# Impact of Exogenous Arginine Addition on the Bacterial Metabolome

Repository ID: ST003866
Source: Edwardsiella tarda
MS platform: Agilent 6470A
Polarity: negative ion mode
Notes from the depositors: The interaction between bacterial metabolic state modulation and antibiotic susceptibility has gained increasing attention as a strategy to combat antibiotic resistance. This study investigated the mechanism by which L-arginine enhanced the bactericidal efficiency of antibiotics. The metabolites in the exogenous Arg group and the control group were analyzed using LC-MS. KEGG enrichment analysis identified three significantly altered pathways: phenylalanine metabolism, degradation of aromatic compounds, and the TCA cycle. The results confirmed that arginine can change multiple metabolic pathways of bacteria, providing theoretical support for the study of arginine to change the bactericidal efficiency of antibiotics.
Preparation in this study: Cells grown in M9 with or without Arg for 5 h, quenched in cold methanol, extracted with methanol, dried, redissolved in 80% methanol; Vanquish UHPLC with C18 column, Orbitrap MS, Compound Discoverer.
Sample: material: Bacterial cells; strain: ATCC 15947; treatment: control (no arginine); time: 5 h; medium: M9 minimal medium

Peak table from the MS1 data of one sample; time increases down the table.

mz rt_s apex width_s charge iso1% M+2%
1082.5205 337 8.2e5 4 1 57 -
226.0061 337 6.8e5 4 - - -
382.1957 337 5.7e5 3 - - -
472.2769 337 5.3e5 4 - - -
225.0070 338 4.9e6 6 - - -
576.2711 338 4.6e6 4 2 60 -
385.2453 338 3.0e6 4 1 19 -
231.0271 338 2.9e6 6 - - -
355.1162 338 2.3e6 5 - - -
703.8878 338 1.7e6 4 2 70 -
671.3632 338 1.3e6 4 - - -
362.9516 338 1.2e6 5 - - -
119.0489 338 1.0e6 4 - - -
289.0233 338 9.0e5 4 - - -
677.3161 338 7.5e5 2 - - -
341.9346 338 6.9e5 4 - - -
376.9671 338 6.5e5 4 - - -
734.3379 338 2.9e6 5 1 45 -
299.0140 338 2.8e6 61 - - -
251.0144 338 1.4e6 24 - - -
171.1016 338 1.0e6 7 - - -
358.1982 338 5.7e5 4 - - -
250.9944 339 4.4e6 12 - - -
164.0343 339 1.8e6 7 - - -
154.0135 339 1.5e6 6 - - -
313.0306 339 1.2e6 45 - - -
207.0077 339 9.4e5 16 - - -
708.3555 339 9.3e5 4 - - -
756.3195 339 6.8e5 3 - - -
439.1344 339 6.7e5 4 - - -
201.0219 339 6.2e5 3 - - -
372.2137 339 5.8e5 6 - - -
344.2187 339 5.1e5 2 - - -
812.4522 339 5.1e5 3 - - -
339.1209 339 4.5e6 6 1 15 -
686.3738 339 4.5e6 5 1 33 -
223.0192 339 3.1e6 30 - - -
399.2607 339 1.6e6 7 - - -
158.0812 339 1.5e6 5 - - -
342.2393 339 1.4e6 6 - - -
159.0063 339 1.3e6 23 - - -
407.1083 339 1.1e6 5 - - -
232.0222 339 8.0e5 5 - - -
116.9314 339 6.3e5 11 - - -
550.2518 339 5.4e5 3 - - -
233.0037 340 2.2e6 44 - - -
234.9830 340 1.5e6 7 - - -
380.1476 340 1.3e6 4 - - -
239.9025 340 1.2e6 56 - - -
322.9768 340 1.0e6 10 - - -
422.1195 340 9.6e5 6 - - -
154.0862 340 8.0e5 3 - - -
136.0392 340 6.2e5 5 - - -
217.0114 341 4.6e6 5 - - -
804.3691 341 3.6e6 4 2 84 -
181.0497 341 2.0e6 5 - - -
334.1769 341 1.8e6 4 - - -
155.0703 341 1.7e6 5 - - -
264.0875 341 1.1e6 4 - - -
471.2818 341 1.1e6 4 - - -
240.0848 341 9.4e5 7 - - -
154.0624 341 7.2e5 3 - - -
348.1924 341 7.1e5 6 - - -
130.0861 341 7.0e5 3 - - -
249.0373 341 6.9e5 4 - - -
352.0094 341 5.9e5 3 - - -
174.9975 341 2.5e6 19 - - -
271.0206 341 2.0e6 29 - - -
413.2765 341 1.3e6 6 - - -
118.0285 341 1.2e6 6 - - -
768.8499 341 1.1e6 3 2 70 -
815.3603 341 1.1e6 4 2 75 -
199.0968 341 8.5e5 6 - - -
187.0378 341 7.7e5 21 - - -
325.9726 341 6.6e5 3 - - -
221.0234 341 6.3e5 17 - - -
283.1184 342 3.4e6 4 - - -
257.0048 342 3.3e6 35 - - -
558.3141 342 3.1e6 4 1 27 -
375.1306 342 2.8e6 6 - - -
796.3715 342 2.5e6 4 2 86 -
243.0882 342 2.2e6 5 - - -
421.1362 342 1.2e6 4 - - -
541.3350 342 1.2e6 4 - - -
760.8526 342 1.0e6 4 - - -
383.0341 342 8.1e5 18 - - -
1084.0598 342 7.9e5 4 2 132 -
833.4067 342 6.9e5 3 - - -
706.3227 342 6.6e5 3 - - -
256.9851 342 5.2e5 5 - - -
695.3322 342 2.3e6 5 2 76 -
332.1247 342 8.3e5 4 - - -
807.3633 342 7.0e5 2 - - -
306.9186 342 5.2e5 5 - - -
233.0237 342 5.0e5 17 - - -
162.9975 343 4.5e6 16 - - -
195.0630 343 3.8e6 4 - - -
188.9970 343 3.2e6 28 - - -
235.0607 343 2.9e6 4 - - -
331.0207 343 2.4e6 50 - - -
333.0562 343 1.4e6 4 - - -
159.0441 343 1.2e6 4 - - -
263.0510 343 1.0e6 3 - - -
219.0081 343 9.3e5 32 - - -
231.1232 343 8.7e5 3 - - -
187.0603 343 6.9e5 4 - - -
253.0299 343 6.7e5 21 - - -
179.0341 344 4.7e6 4 - - -
317.0042 344 3.8e6 63 - - -
255.0257 344 3.4e6 27 - - -
236.9787 344 3.2e6 15 - - -
248.9987 344 1.9e6 34 - - -
200.9972 344 1.4e6 62 - - -
859.9266 344 1.2e6 3 2 110 -
206.0815 344 1.2e6 2 - - -
351.1208 344 1.1e6 6 - - -
303.0480 344 7.9e5 3 - - -
761.3546 344 6.6e5 4 - - -
332.9818 344 4.9e5 7 - - -
213.9144 344 4.9e5 23 - - -
441.3076 344 1.9e6 4 - - -
345.1187 344 1.8e6 4 - - -
225.0737 344 1.3e6 4 - - -
367.0656 344 1.3e6 4 - - -
662.8466 344 9.6e5 2 - - -
888.3410 345 1.3e6 3 - - -
1076.0631 345 1.3e6 4 2 139 -
948.5070 345 1.2e6 3 - - -
498.3294 345 1.1e6 4 - - -
267.0459 345 1.0e6 3 - - -
166.0135 345 8.5e5 4 - - -
183.0067 345 6.4e5 37 - - -
119.0489 345 4.7e6 4 - - -
147.0440 345 3.5e6 4 - - -
231.0270 345 3.4e6 4 - - -
302.9906 345 1.9e6 23 - - -
301.0301 345 1.5e6 5 - - -
261.1341 345 1.1e6 4 - - -
309.9777 345 1.0e6 3 - - -
225.0168 345 4.8e5 25 - - -
232.0974 346 2.3e6 6 - - -
202.1088 346 1.6e6 4 - - -
284.9807 346 1.3e6 16 - - -
198.9816 346 1.2e6 19 - - -
790.4001 346 1.1e6 3 - - -
120.9894 346 7.1e5 39 - - -
155.0113 346 6.2e5 21 - - -
175.0175 346 5.2e5 4 - - -
144.0443 347 4.3e6 4 - - -
274.9948 347 3.7e6 49 - - -
341.0230 347 2.2e6 5 - - -
327.9881 347 1.8e6 4 - - -
159.1015 347 1.4e6 4 - - -
359.1245 347 1.3e6 4 - - -
245.1501 347 1.1e6 2 - - -
246.9828 347 1.1e6 18 - - -
205.0472 347 1.0e6 2 - - -
314.0084 347 9.3e5 3 - - -
170.9865 347 4.5e6 21 - - -
301.0105 347 3.9e6 42 - - -
283.0833 347 3.7e6 4 - - -
154.9914 347 3.2e6 26 - - -
200.1284 347 2.5e6 4 - - -
228.9931 347 2.0e6 10 - - -
201.0760 347 1.3e6 4 - - -
173.0018 347 1.3e6 46 - - -
205.0285 347 1.3e6 33 - - -
345.0370 347 1.0e6 26 - - -
164.0343 347 7.5e5 2 - - -
261.8507 347 7.5e5 29 - - -
189.0760 347 7.0e5 3 - - -
1060.2296 347 6.2e5 4 - - -
185.0809 347 6.2e5 3 - - -
405.0379 347 5.8e5 6 - - -
114.9328 348 3.1e6 148 - - -
303.0263 348 1.9e6 34 - - -
211.9173 348 1.4e6 58 - - -
128.9956 348 1.3e6 60 - - -
285.0283 348 1.2e6 4 - - -
135.0051 348 1.1e6 25 - - -
181.0497 348 9.3e5 4 - - -
482.9752 348 8.6e5 2 - - -
137.0007 348 8.2e5 24 - - -
134.8637 348 7.6e5 20 - - -
124.0153 348 7.6e5 4 - - -
239.0958 348 6.6e5 12 - - -
145.0858 348 6.1e5 4 - - -
116.9313 348 5.6e5 4 - - -
225.0070 348 3.1e6 5 - - -
227.0920 348 1.5e6 4 - - -
219.9509 348 1.4e6 65 - - -
352.8532 348 1.3e6 43 - - -
151.0753 348 7.7e5 4 - - -
306.0261 348 5.1e5 4 - - -
302.9843 349 1.2e6 5 - - -
195.0657 349 7.1e5 4 - - -
239.0532 350 2.9e6 4 - - -
173.9252 350 2.4e6 20 - - -
436.9704 350 1.9e6 17 - - -
191.0126 350 1.8e6 42 - - -
